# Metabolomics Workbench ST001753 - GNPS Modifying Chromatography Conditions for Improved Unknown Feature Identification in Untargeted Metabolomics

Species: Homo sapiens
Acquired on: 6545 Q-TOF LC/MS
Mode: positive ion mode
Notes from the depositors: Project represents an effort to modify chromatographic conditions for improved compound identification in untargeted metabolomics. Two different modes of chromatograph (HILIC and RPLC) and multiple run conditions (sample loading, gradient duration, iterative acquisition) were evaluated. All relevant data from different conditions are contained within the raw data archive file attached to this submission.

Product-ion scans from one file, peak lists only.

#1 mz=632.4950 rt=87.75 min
> 33 % | 632.4902
8–33 % | 97.0993	338.2763	172.1127	487.2271	250.2546	556.5323	498.7346	615.4946
≤ 8 % | 216.1799	442.3191	350.9948

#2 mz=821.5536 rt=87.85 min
> 33 % | 821.5508
8–33 % | 763.4886	762.4783	86.0953	184.0714
≤ 8 % | 638.4818	552.9030	637.4808	804.5876	803.5765	796.5320	524.3663	747.4340	562.2838	185.0758	797.5411	761.4717	674.4439	757.4670	711.5339	775.4978	639.4835

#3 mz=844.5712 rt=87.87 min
> 33 % | 184.0723	776.5226
8–33 % | 185.0766	808.5715	826.5818	799.4470	756.5191	749.5460	785.4802	661.4691	810.6069	429.3689
≤ 8 % | 305.9759	710.4622	787.4855	756.9376	526.0342	532.2903	117.0672	723.5361	759.4598	798.5007

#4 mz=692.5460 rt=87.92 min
> 33 % | 184.0723
8–33 % | 185.0764
≤ 8 % | 186.0751	187.0804

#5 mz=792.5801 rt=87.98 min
> 33 % | 184.0722	792.5829
8–33 % | 651.5312	733.4905	774.5221	724.5378
≤ 8 % | 117.0670	652.5206	347.2598	520.2649	223.0642	44.0509	763.0113	615.4836	124.9972	308.2966	746.4802	99.0458	734.4377	609.4977	507.3232	465.2308

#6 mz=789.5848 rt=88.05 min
> 33 % | 184.0717	757.5526
8–33 % | 772.5201	185.0766
≤ 8 % | 758.5554	124.9995	730.4556	519.2568	722.5502	729.4888	756.5448

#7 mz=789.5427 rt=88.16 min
> 33 % | 757.5551	184.0721	730.4485
8–33 % | 606.4567	185.0755	86.0961	146.9810	776.5136
≤ 8 % | 777.5219	758.5566	731.4478	729.4478	584.4686	756.5520	87.1002	605.4464

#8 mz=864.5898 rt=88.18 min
> 33 % | 540.5336
8–33 % | 522.5231	541.5353	184.0716	846.6294
≤ 8 % | 86.0957	805.4804	804.5521	621.4816

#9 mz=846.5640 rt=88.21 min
> 33 % | 846.5621	778.5237
8–33 % | 787.4903	184.0702	663.5054	275.9598
≤ 8 % | 776.5120	777.4835	788.4816	548.3060	719.4599	818.4497	789.4880	573.3571	764.3240	354.1258	546.2514	777.5416	779.5256	730.4889	834.4465	527.3320

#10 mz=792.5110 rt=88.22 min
> 33 % | 184.0730	733.4169
8–33 % | 162.9572	752.5242	86.0964	209.1234	280.0034	554.4965	519.2632	609.4131
≤ 8 % | 552.4690	286.0001	693.4591	651.5298	774.6061	609.3788	402.9916	703.5692	526.3271	245.1850	775.4125	774.5180

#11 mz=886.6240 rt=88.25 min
> 33 % | 886.6211
8–33 % | 827.5441	880.5068	184.0731	703.5669	868.5914	604.5325	645.4734	753.5175	371.9337	868.6232
≤ 8 % | 341.2950	544.5051	86.0940	824.8621	869.9470	754.5200	869.6103	121.0502	527.3412	827.4830	552.9500

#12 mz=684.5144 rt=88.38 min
> 33 % | 684.5140
8–33 % | 543.4946	641.4710	184.0720	164.0069
≤ 8 % | 120.9665	165.0112	561.5041	503.4904	280.2614	642.4731	640.4675	536.8147	544.5039	146.9794	542.4958	625.4186	461.3625

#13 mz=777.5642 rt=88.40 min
> 33 % | 184.0725
8–33 % | 718.4500	594.4567
≤ 8 % | 86.0968	386.2755	718.4980	636.5424	593.4475

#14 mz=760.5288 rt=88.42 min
> 33 % | 184.0719	760.5253
8–33 % | 701.4534
≤ 8 % | 86.0955	164.0063	387.2861	185.0762	619.5250	148.1194

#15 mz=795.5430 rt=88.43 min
> 33 % | 184.0717	795.5355
8–33 % | 185.0753	737.4735
≤ 8 % | 171.1007	654.5414	433.2913	787.5762	787.5139	726.5612	213.1628	727.5516	386.2724	126.0042	764.5475	736.4508	104.1060	55.0555

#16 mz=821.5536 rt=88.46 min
> 33 % | 184.0704
8–33 % | 704.5670	821.5435	705.5609	753.5083
≤ 8 % | 804.5258	804.5793	757.4933

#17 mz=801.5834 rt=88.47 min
> 33 % | 801.5911	184.0691	563.2764
8–33 % | 185.0774	793.5214	756.4905	517.2780	195.2495
≤ 8 % | 492.2469	745.2336

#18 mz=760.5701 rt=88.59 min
> 33 % | 184.0698	186.0743	760.5595
8–33 % | 619.5189	726.5510
≤ 8 % | 185.0793	187.0763

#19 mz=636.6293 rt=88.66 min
> 33 % | 186.0562	254.1596	605.2266	203.1691
8–33 % | 601.4984	282.2780
≤ 8 % | 254.2012	527.4741	186.1122

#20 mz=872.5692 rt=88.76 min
> 33 % | 756.5449	86.0955	854.6018	550.3126	236.1531	739.8912	634.1301	813.5063
8–33 % | 324.9958	573.4982	184.0729	803.5303	744.3610	805.5391	804.5361	690.5093	621.4614	618.2720
≤ 8 % | 814.5082	689.8179

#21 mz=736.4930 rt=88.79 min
> 33 % | 736.4888
8–33 % | 595.4588	595.4842	164.0079	573.4825	105.0695	104.1060	681.6284	72.0884	185.0754	186.0733
≤ 8 % | 255.2249	184.0669	99.1177	480.2471	406.2046	693.4566	596.4843	678.4500	502.3674	694.4681	437.2075

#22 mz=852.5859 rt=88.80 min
> 33 % | 834.5970	184.0737	669.4872	793.4738	86.0965
8–33 % | 820.5380	124.9988	146.9808	793.5624	835.6017	225.1602	794.4529	175.1437	711.5332	647.5076
≤ 8 % | 778.5231	181.0938	361.2635	779.5328	792.5772	834.4818	822.0009

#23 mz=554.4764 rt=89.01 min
> 33 % | 257.2074	337.2709	255.1915
8–33 % | 519.4462
≤ 8 % | 520.4542	283.2226

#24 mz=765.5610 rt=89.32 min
> 33 % | 184.0732	765.5590
8–33 % | 185.0766	624.5060
≤ 8 % | 67.0535

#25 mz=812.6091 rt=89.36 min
> 33 % | 184.0704	794.6055	215.9476	83.0550
8–33 % | 500.3073	753.4600	185.0653	753.5198	607.5280
≤ 8 % | 809.4954	780.5417	526.3253

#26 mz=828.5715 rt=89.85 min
> 33 % | 184.0715	769.4771	645.4834
8–33 % | 649.5302	601.5067	770.4612
≤ 8 % | 187.1431

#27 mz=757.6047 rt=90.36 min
> 33 % | 184.0723
≤ 8 % | 86.0969	698.4803

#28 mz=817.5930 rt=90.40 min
> 33 % | 184.0727	817.5904
8–33 % | 185.0774
≤ 8 % | 759.4894	635.5013	86.0969

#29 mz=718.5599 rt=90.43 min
> 33 % | 577.5173	184.0724
8–33 % | 578.5168
≤ 8 % | 454.2897	44.0496

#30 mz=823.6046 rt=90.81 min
> 33 % | 823.6046	184.0719	185.0769
8–33 % | 518.3625	86.0970	757.5052
≤ 8 % | 490.3562	363.9794	540.3229	793.8591	290.1252	223.0973	682.5123

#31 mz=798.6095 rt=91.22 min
> 33 % | 184.0723	798.6029
8–33 % | 146.9805	787.6000
≤ 8 % | 185.0727	786.6065	44.0489	250.2544	615.5168

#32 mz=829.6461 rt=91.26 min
> 33 % | 184.0727
8–33 % | 502.3298
≤ 8 % | 463.3331	503.3032	608.5728

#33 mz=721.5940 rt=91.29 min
> 33 % | 184.0729	721.5918
8–33 % | 185.0722

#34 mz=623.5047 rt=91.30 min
> 33 % | 623.5042	81.0702
8–33 % | 265.1945	337.2709	263.2405	67.0522	165.1585
≤ 8 % | 213.1616	195.1770	325.2498

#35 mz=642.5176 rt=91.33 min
> 33 % | 97.1009	297.2515	204.1797
8–33 % | 423.3206	307.0330	338.2635	540.4458	351.8143
≤ 8 % | 97.1270	297.3124

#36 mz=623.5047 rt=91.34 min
> 33 % | 623.5051	237.1827	295.2453
8–33 % | 283.2753
≤ 8 % | 237.2406

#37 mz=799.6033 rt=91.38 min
> 33 % | 184.0732	185.0759	186.0765
8–33 % | 756.4953	120.9644	175.1471	658.5305	57.0704	198.0846
≤ 8 % | 757.5051	82.0728	307.2961	164.0085	80.0569	97.0665	757.1599	107.0846

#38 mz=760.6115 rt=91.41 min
> 33 % | 184.0721
8–33 % | 185.0758
≤ 8 % | 86.0972

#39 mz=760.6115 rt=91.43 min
> 33 % | 184.0724
8–33 % | 185.0757

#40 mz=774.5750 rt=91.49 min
> 33 % | 184.0722
8–33 % | 731.4940	164.0075
≤ 8 % | 633.5209	289.2832	463.2171	71.0721	732.4966

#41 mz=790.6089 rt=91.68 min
> 33 % | 184.0723	735.1379	522.3525
8–33 % | 763.5955	605.5406	758.6002	441.9534	185.0780	198.0917	762.5944
≤ 8 % | 650.5669	607.3553	524.2701

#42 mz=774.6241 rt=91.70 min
> 33 % | 184.0726	774.6230
8–33 % | 185.0741	186.0759
≤ 8 % | 86.0960	509.3778

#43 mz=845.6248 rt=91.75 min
> 33 % | 184.0729	845.6241
8–33 % | 786.5507
≤ 8 % | 86.0951	787.5237	149.0997	663.5272	97.0994

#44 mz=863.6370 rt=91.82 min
> 33 % | 184.0719	863.6315
8–33 % | 185.0747
≤ 8 % | 86.0958

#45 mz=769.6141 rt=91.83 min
> 33 % | 184.0718
8–33 % | 628.6008	769.6093
≤ 8 % | 86.0951	98.9829	502.3196	751.6118

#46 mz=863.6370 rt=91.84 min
> 33 % | 863.6323	184.0732
8–33 % | 185.0756
≤ 8 % | 86.0958	291.1461

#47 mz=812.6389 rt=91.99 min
> 33 % | 184.0728
8–33 % | 185.0760

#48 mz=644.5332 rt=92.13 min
> 33 % | 644.5325
8–33 % | 340.2944	260.2410	202.1672	107.0861	339.2873	270.2254	150.1344	248.2453	626.5780	552.4875	626.5203
≤ 8 % | 111.1152	191.1383	269.2236	361.2737	146.1009	628.0649	81.0682	187.1430	340.7325	109.1028

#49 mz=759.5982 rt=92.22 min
> 33 % | 184.0717
8–33 % | 185.0759

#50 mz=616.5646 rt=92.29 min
> 33 % | 616.5611
8–33 % | 198.0821
≤ 8 % | 310.3017	428.3261	584.2514	64.9781	553.4198	268.2582

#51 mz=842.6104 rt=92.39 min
> 33 % | 185.0723	184.0711	187.0812	71.0733	836.6091	530.3549	562.4432	631.5723	823.6486	700.4492	507.3626
8–33 % | 522.2787	802.5323	762.5935	782.5478	632.5616	526.2745	186.0800	633.5244	814.6144	531.3610	783.5262

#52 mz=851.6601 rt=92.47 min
> 33 % | 851.6594	184.0720
8–33 % | 185.0760	792.5756	186.0774
≤ 8 % | 86.0957	668.5980	235.8025	848.6455	843.0925	793.5096	187.0792	400.1946	833.5455	783.5620	554.3601	631.3632	833.6427	57.0723

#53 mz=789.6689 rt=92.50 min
> 33 % | 184.0725
8–33 % | 789.6673	185.0746
≤ 8 % | 186.0783

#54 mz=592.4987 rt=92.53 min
> 33 % | 592.4998	184.0703
8–33 % | 138.1322	308.0253	561.4368	537.2262
≤ 8 % | 85.1032	320.8656

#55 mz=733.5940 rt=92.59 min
> 33 % | 592.5721
8–33 % | 184.0737
≤ 8 % | 281.2812	365.1955	504.3503	185.0769	308.2946	155.1776	109.0996	98.9808	369.3408	593.1785	277.2189

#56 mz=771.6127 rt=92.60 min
> 33 % | 184.0722	771.6067
8–33 % | 630.6161	712.5321
≤ 8 % | 612.6102	146.9812

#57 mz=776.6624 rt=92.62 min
> 33 % | 184.0718	776.6550
8–33 % | 185.0761	385.2735	392.2837	86.0941	494.3784

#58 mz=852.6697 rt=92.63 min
> 33 % | 184.0698	794.5576	589.4163	532.3156
8–33 % | 186.0784	825.6393	601.5178	762.5674	830.6478	848.6861	821.6656	86.0947	820.5466
≤ 8 % | 673.5327	788.5497	835.6187	503.3427	736.6036	829.1259

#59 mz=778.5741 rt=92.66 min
> 33 % | 778.5689	287.2285	165.0091	185.0741	524.3638
8–33 % | 735.5275	117.1350	744.6341	146.9843	184.0694
≤ 8 % | 111.1124	736.3004	367.2836	185.1264	719.4783

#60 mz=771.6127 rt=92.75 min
> 33 % | 184.0727	771.6024
8–33 % | 630.6113	712.5271
≤ 8 % | 185.0755	612.6023	713.5405	631.6258
